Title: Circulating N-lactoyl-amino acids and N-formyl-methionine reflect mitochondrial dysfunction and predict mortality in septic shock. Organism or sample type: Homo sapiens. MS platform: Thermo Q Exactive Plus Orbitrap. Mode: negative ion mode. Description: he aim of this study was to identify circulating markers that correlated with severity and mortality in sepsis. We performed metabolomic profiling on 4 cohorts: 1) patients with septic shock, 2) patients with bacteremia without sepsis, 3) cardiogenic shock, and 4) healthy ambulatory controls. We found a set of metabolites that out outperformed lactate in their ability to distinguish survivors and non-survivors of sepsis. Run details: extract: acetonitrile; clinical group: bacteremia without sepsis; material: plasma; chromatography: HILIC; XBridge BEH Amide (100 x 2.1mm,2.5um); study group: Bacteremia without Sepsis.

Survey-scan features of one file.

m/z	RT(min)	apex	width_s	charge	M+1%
282.948	6.54	3.4e5	9	-	-
342.998	6.54	2.2e5	10	-	-
79.957	6.54	2.1e5	4	-	-
120.938	6.54	1.3e5	7	-	-
411.020	6.54	1.3e5	6	-	-
114.933	6.54	1.3e5	6	-	-
142.051	6.54	8.1e4	6	-	-
306.910	6.54	7.9e4	9	-	-
119.976	6.54	6.8e4	10	-	-
433.002	6.54	6.8e4	6	-	-
236.078	6.54	6.1e4	9	-	-
566.811	6.54	5.4e4	6	-	-
454.984	6.54	5.1e4	7	-	-
163.025	6.54	3.6e4	15	-	-
238.892	6.56	6.3e5	6	-	-
190.036	6.56	6.2e5	5	-	-
260.873	6.56	6.0e5	7	-	-
178.963	6.56	5.9e5	7	-	-
97.960	6.56	4.6e5	5	-	-
336.859	6.56	4.0e5	5	-	-
88.988	6.56	2.9e5	5	-	-
342.877	6.56	2.4e5	7	-	-
358.841	6.56	2.3e5	5	-	-
456.808	6.56	2.2e5	5	-	-
402.805	6.56	2.2e5	6	-	-
218.905	6.56	2.1e5	5	-	-
380.823	6.56	1.8e5	6	-	-
478.790	6.56	1.5e5	5	-	-
544.736	6.56	1.4e5	5	-	-
484.808	6.56	1.2e5	6	-	-
331.839	6.56	1.1e5	5	-	-
111.009	6.56	1.0e5	12	-	-
232.883	6.56	9.4e4	5	-	-
522.754	6.56	9.3e4	5	-	-
134.916	6.56	8.7e4	7	-	-
136.953	6.56	7.9e4	5	-	-
102.038	6.56	7.6e4	22	-	-
312.823	6.56	6.1e4	18	-	-
394.005	6.56	6.1e4	5	-	-
134.895	6.56	5.4e4	7	-	-
180.943	6.56	5.4e4	6	-	-
686.667	6.56	5.3e4	5	-	-
240.887	6.56	5.1e4	6	-	-
95.952	6.56	5.0e4	6	-	-
262.869	6.56	4.8e4	6	-	-
632.205	6.56	4.5e4	5	-	-
418.779	6.56	4.1e4	5	-	-
552.952	6.56	3.7e4	5	-	-
186.040	6.56	3.3e4	11	-	-
173.009	6.58	6.4e5	11	-	-
85.030	6.58	3.6e5	12	-	-
117.016	6.58	2.4e5	11	-	-
240.938	6.58	2.3e5	9	-	-
240.007	6.58	1.8e5	7	-	-
115.004	6.58	1.4e5	10	-	-
143.916	6.58	8.5e4	9	-	-
424.880	6.58	8.3e4	6	-	-
382.869	6.58	7.6e4	6	-	-
100.004	6.58	6.5e4	21	-	-
276.847	6.58	5.4e4	6	-	-
224.906	6.58	4.7e4	9	-	-
99.926	6.58	4.3e4	12	-	-
182.032	6.60	3.4e5	5	-	-
167.021	6.60	2.3e5	5	-	-
195.906	6.60	1.4e5	7	-	-
117.929	6.60	1.1e5	20	-	-
364.951	6.60	1.1e5	9	-	-
388.913	6.60	7.9e4	7	-	-
118.918	6.60	7.7e4	16	-	-
183.016	6.60	6.8e4	20	-	-
82.954	6.60	5.5e4	21	-	-
298.922	6.60	5.1e4	7	-	-
236.953	6.60	4.9e4	12	-	-
358.851	6.60	3.7e4	6	-	-
196.903	6.60	3.7e4	10	-	-
240.871	6.60	3.3e4	12	-	-
122.976	6.60	2.9e4	9	-	-
165.041	6.62	1.1e5	6	-	-
114.980	6.62	5.4e4	16	-	-
175.025	6.64	2.5e5	5	-	-
112.937	6.66	1.9e5	10	-	-
160.025	6.66	1.9e5	23	-	-
373.010	6.66	1.7e5	4	-	-
145.539	6.68	5.0e5	5	-	-
913.211	6.68	4.5e5	6	-	-
390.055	6.68	3.3e5	7	-	-
426.997	6.68	2.7e5	9	-	-
87.032	6.68	9.1e4	7	-	-
347.003	6.70	6.5e5	18	1	32
203.104	6.70	6.5e5	7	-	-
174.041	6.70	4.4e5	6	-	-
369.060	6.70	4.2e5	10	-	-
114.056	6.70	3.4e5	7	-	-
123.545	6.70	2.2e5	6	-	-
73.023	6.70	2.1e5	7	-	-
255.233	6.70	2.0e5	294	-	-
973.140	6.70	1.8e5	7	-	-
201.088	6.70	1.8e5	7	-	-
625.114	6.70	1.8e5	7	-	-
183.992	6.70	1.7e5	7	-	-
636.085	6.70	1.6e5	10	-	-
143.082	6.72	6.5e5	7	-	-
989.105	6.72	5.7e5	6	1	56
496.046	6.72	5.3e5	3	-	-
697.015	6.72	5.2e5	5	-	-
82.259	6.72	4.6e5	8	-	-
77.298	6.72	4.6e5	7	-	-
86.025	6.72	4.4e5	8	-	-
157.098	6.72	4.2e5	7	-	-
244.001	6.72	4.1e5	6	-	-
173.057	6.72	3.8e5	6	-	-
663.061	6.72	3.4e5	6	-	-
73.232	6.72	3.3e5	6	-	-
284.033	6.72	3.2e5	7	-	-
203.067	6.72	2.6e5	7	-	-
670.059	6.72	2.6e5	6	-	-
102.020	6.72	2.4e5	5	-	-
189.088	6.72	1.9e5	8	-	-
87.045	6.72	1.7e5	289	-	-
269.010	6.72	1.7e5	3	-	-
86.025	6.72	1.7e5	32	-	-
200.959	6.72	1.3e5	7	-	-
171.077	6.72	1.2e5	8	-	-
71.155	6.72	9.9e4	7	-	-
157.062	6.72	8.3e4	12	-	-
681.050	6.74	5.5e5	9	1	31
366.986	6.74	4.5e5	9	-	-
168.006	6.74	3.8e5	7	-	-
332.029	6.74	3.3e5	7	-	-
169.977	6.74	3.1e5	8	-	-
337.021	6.74	3.1e5	8	-	-
145.098	6.74	1.5e5	8	-	-
215.010	6.74	1.3e5	292	-	-
217.003	6.74	1.3e5	8	-	-
72.993	6.74	1.2e5	13	-	-
100.041	6.74	1.1e5	9	-	-
129.092	6.74	6.7e4	367	-	-
97.041	6.78	4.4e5	17	-	-
133.014	6.80	5.8e5	7	-	-
96.970	6.80	5.4e5	9	-	-
205.035	6.80	3.9e5	13	1	9
391.009	6.80	3.2e5	6	1	19
516.032	6.80	6.5e4	6	-	-
172.998	6.80	5.9e4	7	-	-
91.030	6.82	2.0e5	29	-	-
74.025	6.82	1.3e5	143	-	-
126.017	6.82	9.3e4	207	-	-
117.056	6.82	6.1e4	500	-	-
99.009	6.82	6.0e4	376	-	-
157.087	6.82	5.6e4	32	-	-
138.020	6.82	5.5e4	264	-	-
143.035	6.82	4.9e4	53	-	-
104.044	6.82	3.3e4	81	-	-
307.078	6.84	2.0e5	6	-	-
703.032	6.84	1.6e5	8	-	-
665.085	6.84	1.3e5	11	-	-
157.123	6.84	1.2e5	379	-	-
105.038	6.84	9.1e4	157	-	-
627.138	6.84	7.1e4	10	-	-
725.015	6.84	6.5e4	10	-	-
209.030	6.84	4.8e4	8	-	-
433.015	6.86	3.9e5	16	1	14
116.929	6.86	2.2e5	6	-	-
305.063	6.86	1.2e5	5	-	-
272.072	6.86	8.9e4	10	-	-
141.011	6.86	6.9e4	19	-	-
256.237	6.86	3.9e4	138	-	-
125.025	6.86	3.2e4	44	-	-
231.062	6.86	3.0e4	8	-	-
158.994	6.86	2.9e4	11	-	-
173.009	6.87	5.2e5	12	1	8
449.153	6.87	3.6e5	6	1	19
129.019	6.87	2.6e5	20	-	-
91.030	6.87	2.1e5	149	-	-
448.990	6.87	1.1e5	17	-	-
294.994	6.87	1.1e5	8	-	-
687.068	6.87	8.4e4	8	-	-
224.073	6.87	6.8e4	6	-	-
473.008	6.87	6.3e4	12	-	-
731.031	6.87	5.3e4	7	-	-
145.014	6.87	5.3e4	19	-	-
175.025	6.87	4.7e4	12	-	-
293.998	6.87	3.9e4	6	-	-
649.121	6.87	3.6e4	12	-	-
177.041	6.87	3.5e4	176	-	-
223.082	6.87	3.3e4	110	-	-
335.048	6.90	4.1e5	21	1	12
280.043	6.90	1.4e5	11	-	-
401.069	6.90	1.4e5	7	-	-
137.036	6.90	1.3e5	33	-	-
515.018	6.90	1.1e5	15	-	-
407.090	6.90	1.1e5	7	-	-
261.073	6.90	8.1e4	10	-	-
342.999	6.90	5.9e4	7	-	-
240.007	6.90	4.7e4	10	-	-
138.037	6.90	3.1e4	24	-	-
139.976	6.90	2.9e4	30	-	-
357.029	6.92	2.4e5	30	1	13
147.030	6.92	1.8e5	24	-	-
118.942	6.92	6.8e4	53	-	-
373.003	6.92	6.3e4	27	-	-
300.004	6.92	5.4e4	10	-	-
392.132	6.92	5.3e4	5	-	-
80.012	6.92	4.7e4	47	-	-
530.993	6.92	3.5e4	18	-	-
236.023	6.92	3.3e4	10	-	-
73.030	6.94	5.2e5	213	1	5
122.025	6.94	1.1e5	238	-	-
439.033	6.94	1.1e5	29	-	-
115.004	6.94	9.5e4	28	-	-
240.001	6.94	9.2e4	16	-	-
335.158	6.94	7.2e4	7	-	-
165.019	6.94	5.4e4	372	-	-
227.087	6.94	4.6e4	61	-	-
255.060	6.94	4.6e4	21	-	-
166.015	6.94	4.5e4	14	-	-
102.056	6.94	3.9e4	199	-	-
247.057	6.94	3.5e4	5	-	-
140.961	6.94	3.4e4	24	-	-
341.178	6.94	3.4e4	6	-	-
296.038	6.96	6.9e5	13	1	7
141.072	6.96	3.3e4	44	-	-
146.046	6.98	1.3e5	36	-	-
293.136	6.98	1.3e5	10	-	-
203.068	6.98	1.2e5	18	-	-
299.156	6.98	8.3e4	10	-	-
200.945	6.98	5.0e4	69	-	-
521.035	6.98	4.3e4	36	-	-
503.162	6.98	3.3e4	6	-	-
555.011	6.98	3.1e4	12	-	-
141.073	6.98	2.9e4	23	-	-
179.056	7.00	1.4e5	100	-	-
141.022	7.00	4.7e4	40	-	-
253.033	7.02	9.3e4	12	-	-
455.007	7.02	5.8e4	69	-	-
307.151	7.04	2.2e5	11	1	16
195.051	7.04	2.2e5	52	1	8
135.030	7.04	2.2e5	117	-	-
313.172	7.04	1.6e5	11	-	-
143.916	7.04	1.4e5	45	-	-
165.041	7.04	9.4e4	106	-	-
120.013	7.06	4.1e5	13	-	-
260.999	7.06	3.0e5	22	1	6
215.033	7.06	9.1e4	67	-	-
221.053	7.06	6.8e4	55	-	-
343.002	7.06	6.5e4	36	-	-
103.004	7.06	5.0e4	193	-	-
187.109	7.06	3.2e4	9	-	-
217.030	7.06	2.9e4	92	-	-
122.976	7.08	1.3e5	20	-	-
151.985	7.08	8.9e4	13	-	-
74.007	7.08	4.8e4	12	-	-
240.016	7.08	4.4e4	12	-	-
163.025	7.08	3.4e4	176	-	-
276.973	7.08	2.9e4	18	-	-
119.976	7.11	1.7e5	14	-	-
82.954	7.11	4.7e4	64	-	-
140.962	7.11	3.1e4	45	-	-
300.991	7.13	8.8e4	18	-	-
79.958	7.13	4.0e4	13	-	-
382.994	7.13	3.1e4	33	-	-
141.012	7.15	4.6e4	10	-	-
425.005	7.15	2.9e4	22	-	-
155.046	7.19	7.4e4	96	-	-
202.120	7.19	5.5e4	14	-	-
221.060	7.19	3.5e4	13	-	-
116.973	7.21	9.9e4	65	-	-
118.051	7.21	6.8e4	97	-	-
145.062	7.24	2.9e5	90	-	-
262.955	7.26	1.1e5	68	-	-
183.016	7.26	8.8e4	111	-	-
107.046	7.28	1.2e5	87	-	-
410.988	7.28	6.4e4	63	-	-
167.021	7.30	2.2e5	106	-	-
100.986	7.32	2.7e5	260	-	-
182.032	7.35	3.6e5	113	-	-
104.036	7.35	6.2e4	101	-	-
114.980	7.35	5.7e4	281	-	-
118.970	7.35	3.0e4	75	-	-
144.976	7.39	4.3e4	81	-	-
182.013	7.39	2.9e4	70	-	-
220.945	7.43	8.5e4	70	-	-
302.948	7.43	5.2e4	64	-	-
141.013	7.43	3.7e4	36	-	-
270.943	7.46	4.3e4	63	-	-
286.974	7.48	1.1e5	65	-	-
196.984	7.48	4.4e4	75	-	-
181.010	7.50	5.9e5	256	-	-
246.981	7.50	3.0e5	69	-	-
204.971	7.50	1.8e5	69	-	-
263.013	7.50	1.6e5	69	-	-
328.985	7.50	1.3e5	65	-	-
368.976	7.50	5.9e4	63	-	-
344.959	7.52	5.7e4	64	-	-
143.991	7.52	3.8e4	55	-	-
146.966	7.54	1.2e5	76	-	-
180.952	7.54	3.1e4	196	-	-
427.019	7.54	3.1e4	51	-	-
201.136	7.57	1.4e5	13	-	-
278.987	7.59	3.0e4	70	-	-
142.996	7.61	7.9e4	77	-	-
182.989	7.61	6.2e4	72	-	-
164.978	7.61	3.6e4	75	-	-
352.946	7.63	4.0e4	63	-	-
345.016	7.65	1.0e5	65	-	-
384.951	7.65	3.4e4	62	-	-
426.961	7.65	3.3e4	64	-	-
446.965	7.68	4.9e4	51	-	-
305.023	7.70	1.2e5	68	-	-
380.935	7.70	6.1e4	47	-	-
139.026	7.70	4.8e4	107	-	-
387.027	7.72	4.7e4	65	-	-
364.961	7.74	1.1e5	55	-	-
223.020	7.79	1.6e5	75	-	-
282.958	7.81	2.2e5	53	1	6
298.932	7.81	9.1e4	51	-	-
360.990	7.81	3.1e4	62	-	-
320.914	7.87	3.0e4	49	-	-
200.955	7.90	5.0e4	55	-	-
200.987	7.92	5.5e4	73	-	-
187.120	8.01	5.6e4	12	-	-
213.086	8.03	9.5e4	13	-	-
397.048	8.03	4.8e4	9	-	-
479.052	8.03	2.9e4	8	-	-
277.090	8.05	1.5e5	16	-	-
337.111	8.05	1.4e5	16	1	12
305.048	8.05	1.2e5	30	-	-
375.067	8.05	1.0e5	14	-	-
419.114	8.05	6.5e4	15	-	-
359.093	8.05	5.5e4	14	-	-
178.060	8.05	4.5e4	16	-	-
197.994	8.05	3.6e4	60	-	-
171.075	8.05	3.3e4	22	-	-
195.086	8.07	2.4e5	15	1	6
271.082	8.07	1.2e5	17	-	-
174.102	8.07	7.2e4	14	-	-
173.097	8.07	3.5e4	14	-	-
173.098	8.07	3.3e4	12	-	-
156.078	8.09	6.8e4	15	-	-
347.216	8.09	6.1e4	12	-	-
327.177	8.09	4.4e4	11	-	-
231.063	8.09	4.2e4	16	-	-
369.198	8.11	1.7e5	12	1	12
451.201	8.11	5.4e4	11	-	-
145.091	8.11	5.0e4	6	-	-
258.082	8.11	4.0e4	14	-	-
413.023	8.11	3.0e4	19	-	-
189.125	8.13	2.3e5	11	1	9
293.064	8.13	1.9e5	17	1	9
118.918	8.13	7.3e4	115	-	-
197.093	8.13	3.6e4	26	-	-
391.040	8.13	3.5e4	21	-	-
341.192	8.15	1.5e5	12	1	15
230.076	8.15	8.0e4	12	-	-
241.117	8.15	4.3e4	12	-	-
355.208	8.15	3.0e4	7	-	-
293.176	8.17	1.4e5	295	-	-
333.079	8.17	8.8e4	12	-	-
128.035	8.17	8.4e4	520	-	-
331.182	8.17	6.1e4	15	-	-
193.035	8.17	5.2e4	95	-	-
331.100	8.17	5.2e4	11	-	-
203.057	8.17	5.0e4	19	-	-
423.195	8.17	4.6e4	12	-	-
229.081	8.17	4.5e4	17	-	-
327.202	8.17	4.2e4	11	-	-
112.015	8.17	3.7e4	141	-	-
199.106	8.17	3.3e4	10	-	-
241.086	8.17	3.2e4	17	-	-
251.042	8.17	3.0e4	38	-	-
319.064	8.19	7.1e5	17	1	10
185.091	8.19	1.8e5	17	-	-
313.186	8.19	1.6e5	15	1	16
146.095	8.19	1.3e5	11	-	-
325.162	8.19	9.4e4	14	-	-
313.090	8.19	9.2e4	15	-	-
361.111	8.19	3.7e4	15	-	-
461.151	8.19	3.3e4	10	-	-
343.100	8.19	3.2e4	14	-	-
433.025	8.19	2.9e4	36	-	-
267.094	8.21	9.3e4	15	-	-
299.170	8.21	5.6e4	23	-	-
115.921	8.21	4.7e4	19	-	-
265.057	8.23	1.7e5	19	-	-
145.092	8.23	8.3e4	15	-	-
347.060	8.23	6.4e4	21	-	-
145.040	8.23	6.1e4	12	-	-
309.105	8.23	4.6e4	15	-	-
294.179	8.23	3.3e4	51	-	-
279.073	8.23	3.3e4	12	-	-
397.041	8.23	3.2e4	18	-	-
349.097	8.23	3.1e4	19	-	-
385.016	8.23	3.1e4	21	-	-
221.031	8.23	2.9e4	41	-	-
227.102	8.25	2.5e5	28	-	-
247.166	8.25	3.5e4	14	-	-
201.027	8.25	3.2e4	104	-	-
161.093	8.32	3.3e4	20	-	-
278.001	8.36	5.0e4	108	-	-
136.033	8.57	6.3e5	27	-	-
